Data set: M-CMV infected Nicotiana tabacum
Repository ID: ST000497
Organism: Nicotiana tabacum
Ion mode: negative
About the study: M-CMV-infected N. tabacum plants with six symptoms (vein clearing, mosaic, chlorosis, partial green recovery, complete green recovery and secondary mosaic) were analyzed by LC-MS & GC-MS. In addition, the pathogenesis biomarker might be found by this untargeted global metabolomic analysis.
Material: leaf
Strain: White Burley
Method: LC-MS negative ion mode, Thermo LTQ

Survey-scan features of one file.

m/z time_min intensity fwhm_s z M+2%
361.4 5.53 4.1e3 4 - -
733.6 5.53 3.1e3 9 - -
997.8 5.53 2.5e3 4 - -
168.1 5.53 2.1e3 12 - -
970.7 5.53 1.4e3 3 - -
689.5 5.54 9.3e3 3 - -
641.5 5.54 9.3e3 2 - -
636.8 5.54 6.9e3 3 - -
367.4 5.54 6.9e3 6 - -
749.6 5.54 6.8e3 2 - -
781.6 5.54 6.3e3 6 - -
545.5 5.54 5.3e3 3 - -
754.6 5.54 5.0e3 3 - -
734.7 5.54 4.9e3 2 1 -
523.5 5.54 4.8e3 5 - -
780.6 5.54 4.5e3 4 - -
609.6 5.54 3.7e3 4 - -
839.6 5.54 3.4e3 5 - -
128.2 5.54 3.1e3 3 - -
981.4 5.54 3.0e3 5 - -
440.5 5.54 2.7e3 4 - -
852.6 5.54 2.5e3 3 - -
153.1 5.54 2.3e3 5 - -
711.9 5.54 9.7e3 5 - -
349.5 5.54 8.1e3 2 - -
846.8 5.54 8.1e3 3 - -
662.9 5.54 7.8e3 3 - -
808.7 5.54 7.6e3 15 - -
313.5 5.54 7.4e3 3 - -
455.5 5.54 6.7e3 2 - -
879.6 5.54 5.9e3 9 - -
374.4 5.54 5.2e3 4 - -
721.5 5.54 5.0e3 5 - -
493.4 5.54 4.2e3 6 - -
919.5 5.54 3.6e3 4 - -
705.8 5.54 3.6e3 5 - -
810.8 5.54 3.6e3 11 - -
442.7 5.54 3.4e3 3 - -
480.5 5.54 3.1e3 5 - -
933.1 5.54 2.9e3 5 - -
957.9 5.54 2.7e3 2 - -
730.8 5.54 2.3e3 4 - -
893.1 5.55 9.6e3 4 - -
661.8 5.55 9.6e3 3 - -
819.4 5.55 8.3e3 4 - -
722.0 5.55 4.7e3 4 - -
358.2 5.55 4.6e3 4 - -
715.6 5.55 4.4e3 8 - -
967.5 5.55 3.7e3 2 - -
229.2 5.55 2.6e3 7 - -
284.5 5.56 9.1e3 5 - -
356.8 5.56 8.6e3 5 - -
743.6 5.56 5.8e3 4 - -
720.7 5.56 4.8e3 5 - -
363.4 5.56 4.2e3 2 - -
488.6 5.56 4.0e3 4 - -
357.7 5.56 3.9e3 4 - -
499.6 5.56 3.5e3 2 - -
491.5 5.56 3.1e3 3 - -
265.3 5.56 3.0e3 4 - -
801.3 5.56 1.4e3 4 - -
497.5 5.56 7.4e3 4 - -
443.5 5.56 7.4e3 4 - -
860.6 5.56 7.2e3 10 - -
696.9 5.56 5.7e3 3 - -
569.5 5.56 5.6e3 4 - -
326.5 5.56 3.9e3 5 - -
905.4 5.56 3.8e3 3 - -
548.4 5.56 3.1e3 3 - -
631.5 5.56 2.8e3 3 - -
538.8 5.56 2.8e3 4 - -
384.5 5.56 2.2e3 4 - -
918.5 5.57 7.4e3 3 - -
955.6 5.57 4.3e3 9 - -
785.1 5.57 3.9e3 3 - -
380.4 5.57 3.7e3 2 - -
740.5 5.57 3.6e3 5 - -
776.4 5.57 2.7e3 3 - -
189.1 5.57 2.3e3 20 - -
557.1 5.58 7.7e3 2 - -
729.6 5.58 7.7e3 4 - -
728.6 5.58 7.1e3 2 - -
902.5 5.58 5.9e3 4 - -
848.3 5.58 5.8e3 10 1 -
830.2 5.58 4.9e3 2 - -
673.5 5.58 4.7e3 4 - -
619.8 5.58 4.1e3 6 - -
930.9 5.58 3.6e3 2 - -
537.5 5.58 3.6e3 11 - -
924.9 5.58 2.3e3 5 - -
779.5 5.58 8.5e3 2 - -
756.5 5.58 7.9e3 4 - -
506.5 5.58 7.9e3 4 - -
623.6 5.58 4.1e3 4 - -
737.5 5.58 3.6e3 14 - -
808.8 5.59 6.4e3 3 1 -
797.7 5.59 6.1e3 6 - -
639.6 5.59 4.7e3 14 - -
750.2 5.59 4.2e3 3 - -
890.3 5.59 4.1e3 10 - -
